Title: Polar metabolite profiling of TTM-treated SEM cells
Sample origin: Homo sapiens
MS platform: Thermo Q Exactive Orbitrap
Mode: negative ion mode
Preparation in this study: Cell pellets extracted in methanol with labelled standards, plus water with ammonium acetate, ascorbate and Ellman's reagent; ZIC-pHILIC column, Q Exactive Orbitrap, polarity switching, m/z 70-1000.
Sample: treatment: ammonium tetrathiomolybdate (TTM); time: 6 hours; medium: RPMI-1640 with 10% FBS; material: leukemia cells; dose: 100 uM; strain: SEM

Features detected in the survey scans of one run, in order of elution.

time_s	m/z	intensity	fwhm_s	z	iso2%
570	139.040	7.6e5	35	-	-
570	216.051	7.1e5	20	-	-
570	327.035	6.9e5	44	-	-
570	124.988	6.6e5	18	-	-
570	139.003	6.6e5	46	-	-
570	283.045	6.4e5	39	-	-
570	246.033	6.4e5	32	-	-
570	449.093	6.1e5	24	-	-
570	202.011	6.0e5	16	-	-
570	358.077	5.8e5	20	-	-
570	248.057	5.2e5	10	-	-
570	279.071	4.9e5	14	-	-
570	420.114	4.9e5	22	-	-
570	311.041	4.8e5	28	-	-
570	447.077	4.7e5	24	-	-
570	453.088	4.5e5	25	-	-
570	521.094	4.5e5	14	-	-
570	360.093	4.2e5	36	-	-
570	348.074	4.2e5	13	-	-
570	418.099	4.0e5	21	-	-
570	388.088	3.9e5	51	-	-
570	383.083	3.9e5	10	-	-
570	237.040	3.8e5	18	-	-
570	96.009	3.6e5	91	-	-
570	405.084	3.4e5	25	-	-
570	345.082	3.3e5	14	-	-
571	152.059	3.0e6	11	-	-
571	381.104	2.5e6	21	1	-
571	317.051	2.5e6	23	-	-
571	259.045	2.0e6	78	-	-
571	321.046	2.0e6	20	-	-
571	227.019	1.5e6	18	-	-
571	153.019	1.3e6	50	-	-
571	240.051	1.2e6	14	-	-
571	348.093	1.1e6	20	-	-
571	391.088	1.1e6	21	-	-
571	339.057	9.6e5	21	-	-
571	282.061	9.3e5	12	-	-
571	239.019	8.5e5	18	-	-
571	381.067	7.4e5	15	-	-
571	346.077	6.9e5	24	-	-
571	364.087	6.5e5	28	-	-
571	479.084	6.1e5	26	-	-
571	254.030	6.0e5	23	-	-
571	340.067	5.8e5	23	-	-
571	330.083	5.1e5	52	-	-
571	373.077	4.8e5	17	-	-
571	215.056	4.4e5	24	-	-
571	312.072	4.4e5	23	-	-
571	253.035	4.3e5	80	-	-
571	362.072	4.1e5	20	-	-
571	285.061	3.9e5	48	-	-
571	372.074	3.9e5	25	-	-
571	406.099	3.8e5	46	-	-
571	423.114	3.8e5	38	-	-
571	399.056	3.6e5	43	-	-
571	467.103	2.9e5	8	-	-
571	355.067	2.8e5	10	-	-
572	74.025	3.5e6	17	-	-
572	198.040	3.3e6	23	-	-
572	393.067	2.7e6	22	-	-
572	377.072	2.5e6	24	1	-
572	384.057	2.2e6	14	1	-
572	292.067	1.8e6	16	-	-
572	192.051	1.7e6	18	-	-
572	329.111	1.5e6	11	-	-
572	168.027	1.5e6	13	-	-
572	162.040	1.5e6	11	-	-
572	361.077	1.4e6	18	-	-
572	173.009	1.4e6	17	-	-
572	202.035	1.2e6	15	-	-
572	395.083	9.2e5	28	-	-
572	318.082	9.2e5	17	-	-
572	298.056	9.0e5	21	-	-
572	270.061	8.9e5	21	-	-
572	147.043	8.8e5	10	-	-
572	241.035	7.2e5	46	-	-
572	378.104	6.5e5	21	-	-
572	435.077	6.4e5	24	-	-
572	328.067	6.1e5	21	-	-
572	437.093	5.8e5	29	-	-
572	376.088	5.4e5	28	-	-
572	421.098	5.1e5	24	-	-
572	158.046	5.0e5	15	-	-
572	278.088	4.9e5	17	-	-
572	347.043	4.8e5	15	-	-
572	224.020	4.7e5	33	-	-
572	425.093	4.5e5	31	-	-
572	172.025	4.3e5	23	-	-
572	280.067	4.2e5	23	-	-
572	195.029	4.2e5	32	-	-
572	296.040	4.0e5	21	-	-
572	108.042	4.0e5	13	-	-
572	227.056	4.0e5	13	-	-
572	374.073	3.8e5	48	-	-
572	385.041	3.3e5	14	-	-
572	368.062	3.1e5	28	-	-
572	324.093	3.1e5	29	-	-
572	382.096	3.0e5	29	-	-
573	234.061	2.7e6	39	1	-
